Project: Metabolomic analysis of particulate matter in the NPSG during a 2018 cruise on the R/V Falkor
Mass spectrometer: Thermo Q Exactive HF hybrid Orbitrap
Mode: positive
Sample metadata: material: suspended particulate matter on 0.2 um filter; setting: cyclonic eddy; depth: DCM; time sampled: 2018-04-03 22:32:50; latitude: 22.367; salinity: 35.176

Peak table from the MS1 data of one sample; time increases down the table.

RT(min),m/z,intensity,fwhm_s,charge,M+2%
12.07,244.118,2.8e4,10,-,-
12.08,198.008,4.7e4,102,-,-
12.08,199.181,3.6e4,11,-,-
12.08,233.981,3.6e4,8,-,-
12.08,267.977,3.4e4,23,-,-
12.08,153.033,3.1e4,14,-,-
12.08,256.264,2.9e4,7,-,-
12.08,259.009,2.9e4,18,-,-
12.08,100.087,2.8e4,12,-,-
12.08,356.280,2.7e4,6,-,-
12.11,94.546,1.7e5,21,-,-
12.11,236.954,6.1e4,70,-,-
12.11,154.948,4.2e4,52,-,-
12.11,396.971,3.8e4,16,-,-
12.11,153.102,3.2e4,27,-,-
12.11,142.123,3.1e4,19,-,-
12.11,240.123,2.9e4,6,-,-
12.13,239.985,8.8e4,121,-,-
12.13,124.004,6.4e4,197,-,-
12.13,123.007,5.6e4,175,-,-
12.13,192.102,4.0e4,27,-,-
12.13,303.959,3.8e4,20,-,-
12.13,278.212,3.8e4,6,-,-
12.13,116.119,3.0e4,6,-,-
12.13,271.191,2.8e4,10,-,-
12.14,219.990,6.4e4,136,-,-
12.14,228.160,3.2e4,38,-,-
12.14,98.097,2.8e4,7,-,-
12.16,165.064,3.8e4,30,-,-
12.16,152.082,3.5e4,8,-,-
12.16,126.092,3.0e4,10,-,-
12.17,196.097,3.8e4,30,-,-
12.17,271.008,3.1e4,16,-,-
12.17,286.165,3.1e4,7,-,-
12.17,272.186,2.9e4,14,-,-
12.17,128.107,2.9e4,10,-,-
12.19,179.997,4.6e4,116,-,-
12.19,130.967,3.1e4,4,-,-
12.19,159.117,2.8e4,17,-,-
12.20,221.024,7.7e4,111,-,-
12.20,195.975,7.1e4,119,-,-
12.20,225.124,3.1e4,27,-,-
12.22,270.012,3.2e4,16,-,-
12.22,107.050,3.0e4,7,-,-
12.23,88.040,2.9e4,5,-,-
12.23,232.984,2.8e4,8,-,-
12.27,177.055,3.1e4,40,-,-
12.27,434.239,3.0e4,9,-,-
12.27,71.050,3.0e4,6,-,-
12.28,238.988,8.1e4,195,-,-
12.28,422.239,3.6e4,56,-,-
12.28,202.108,3.3e4,36,-,-
12.28,142.123,3.1e4,6,-,-
12.28,140.107,2.9e4,18,-,-
12.30,93.041,3.7e4,21,-,-
12.31,434.275,2.8e4,12,-,-
12.31,188.092,2.7e4,27,-,-
12.33,112.040,2.9e4,8,-,-
12.34,251.164,4.0e4,33,-,-
12.34,104.908,3.8e4,85,-,-
12.34,368.228,3.8e4,28,-,-
12.34,228.160,3.4e4,20,-,-
12.34,183.113,3.1e4,30,-,-
12.34,299.186,3.0e4,18,-,-
12.34,376.197,3.0e4,24,-,-
12.36,101.985,4.1e4,149,-,-
12.37,89.060,3.9e4,61,-,-
12.37,143.004,3.5e4,23,-,-
12.37,122.105,3.0e4,5,-,-
12.37,273.170,2.9e4,5,-,-
12.37,327.181,2.9e4,18,-,-
12.39,198.149,4.1e4,50,-,-
12.39,360.239,3.6e4,13,-,-
12.39,346.186,3.4e4,6,-,-
12.39,218.103,3.2e4,6,-,-
12.39,130.050,3.1e4,33,-,-
12.40,143.067,5.7e4,90,-,-
12.40,117.103,3.4e4,8,-,-
12.42,325.202,3.9e4,7,-,-
12.42,233.981,2.8e4,30,-,-
12.43,303.959,3.9e4,25,-,-
12.43,153.033,2.9e4,19,-,-
12.43,226.144,2.8e4,12,-,-
12.45,275.149,3.5e4,53,-,-
12.45,295.191,3.3e4,12,-,-
12.45,138.055,3.1e4,11,-,-
12.47,220.155,3.1e4,22,-,-
12.47,182.045,3.0e4,6,-,-
12.47,221.118,2.9e4,9,-,-
12.47,111.067,2.8e4,6,-,-
12.47,353.056,2.7e4,6,-,-
12.48,117.091,3.3e4,11,-,-
12.48,142.087,2.9e4,9,-,-
12.48,71.050,2.8e4,12,-,-
12.50,62.983,3.5e4,27,-,-
12.51,122.072,3.7e4,6,-,-
12.51,378.249,3.6e4,16,-,-
12.53,156.983,3.5e4,8,-,-
12.54,272.150,4.3e4,74,-,-
12.54,240.123,4.1e4,9,-,-
12.54,318.155,3.6e4,9,-,-
12.54,346.186,3.5e4,13,-,-
12.54,434.239,2.8e4,8,-,-
12.56,186.944,5.2e4,112,-,-
12.56,173.993,4.6e4,75,-,-
12.56,98.995,3.7e4,90,-,-
12.56,199.181,3.5e4,23,-,-
12.56,192.102,3.4e4,10,-,-
12.57,313.045,3.4e4,14,-,-
12.57,220.920,3.2e4,6,-,-
12.57,271.008,3.2e4,25,-,-
12.57,159.117,3.0e4,38,-,-
12.59,336.326,3.5e4,11,-,-
12.59,286.165,3.5e4,18,-,-
12.59,88.040,3.4e4,28,-,-
12.59,450.270,3.3e4,11,-,-
12.59,177.055,3.2e4,6,-,-
12.59,249.185,3.2e4,15,-,-
12.59,107.050,3.0e4,11,-,-
12.59,110.105,2.9e4,8,-,-
12.60,120.973,8.9e4,156,-,-
12.60,222.149,3.5e4,26,-,-
12.60,267.977,3.1e4,17,-,-
12.62,155.982,2.4e5,199,-,-
12.62,285.030,6.5e4,92,-,-
12.62,331.175,3.3e4,26,-,-
12.62,112.040,3.2e4,10,-,-
12.62,123.965,3.1e4,26,-,-
12.63,158.015,1.5e5,197,-,-
12.63,142.002,5.4e4,73,-,-
12.63,137.133,3.9e4,66,-,-
12.63,114.956,3.7e4,54,-,-
12.63,62.983,3.3e4,14,-,-
12.63,88.051,3.0e4,21,-,-
12.63,172.116,3.0e4,7,-,-
12.65,310.186,4.7e4,83,-,-
12.65,190.957,4.2e4,109,-,-
12.65,337.205,3.9e4,59,-,-
12.65,138.100,3.8e4,33,-,-
12.65,244.935,3.7e4,10,-,-
12.65,260.186,2.9e4,10,-,-
12.67,122.105,3.8e4,22,-,-
12.67,152.082,3.5e4,11,-,-
12.70,110.069,2.8e4,11,-,-
12.71,167.047,7.2e4,120,-,-
12.71,143.055,3.5e4,11,-,-
12.73,110.105,3.9e4,6,-,-
12.73,368.228,3.6e4,9,-,-
12.73,139.087,3.1e4,15,-,-
12.76,218.103,3.4e4,19,-,-
12.76,271.191,3.1e4,7,-,-
12.77,136.076,4.6e4,173,-,-
12.77,390.249,3.8e4,90,-,-
12.79,125.020,4.3e4,34,-,-
12.79,138.028,4.1e4,45,-,-
12.79,165.064,3.8e4,29,-,-
12.79,152.048,3.8e4,45,-,-
12.79,106.066,3.5e4,20,-,-
12.79,216.124,3.4e4,25,-,-
12.79,228.160,3.2e4,10,-,-
12.79,233.981,3.0e4,10,-,-
12.80,151.036,1.9e5,205,-,-
12.80,297.050,4.8e4,154,-,-
12.80,236.150,3.7e4,66,-,-
12.80,199.181,3.5e4,21,-,-
12.80,348.239,2.8e4,14,-,-
12.82,313.044,4.0e4,8,-,-
12.82,232.191,4.0e4,47,-,-
12.82,147.081,3.5e4,43,-,-
12.82,103.087,2.9e4,9,-,-
12.82,85.029,2.8e4,13,-,-
12.83,143.011,4.5e4,158,-,-
12.83,240.998,3.9e4,8,-,-
12.83,341.104,3.7e4,40,-,-
12.83,408.260,3.6e4,94,-,-
12.83,157.980,3.3e4,16,-,-
12.85,325.202,4.5e4,41,-,-
12.85,378.249,3.6e4,13,-,-
12.85,336.326,3.2e4,6,-,-
12.85,93.041,3.1e4,20,-,-
12.85,183.113,3.1e4,8,-,-
12.85,260.186,2.8e4,6,-,-
12.85,143.055,2.8e4,6,-,-
12.87,138.100,3.6e4,11,-,-
12.87,221.118,3.5e4,24,-,-
12.87,273.170,3.3e4,18,-,-
12.88,360.238,4.0e4,32,-,-
12.88,434.239,3.2e4,22,-,-
12.88,140.107,3.1e4,6,-,-
12.88,368.228,2.8e4,5,-,-
12.90,269.035,1.5e5,158,-,-
12.90,143.107,4.5e4,200,-,-
12.90,249.185,4.2e4,22,-,-
12.91,122.072,3.7e4,21,-,-
12.91,62.983,2.9e4,5,-,-
12.93,182.024,5.5e4,201,-,-
12.96,223.945,4.7e4,4,-,-
12.96,227.092,4.4e4,67,-,-
12.96,241.943,3.5e4,9,-,-
12.96,220.155,3.5e4,6,-,-
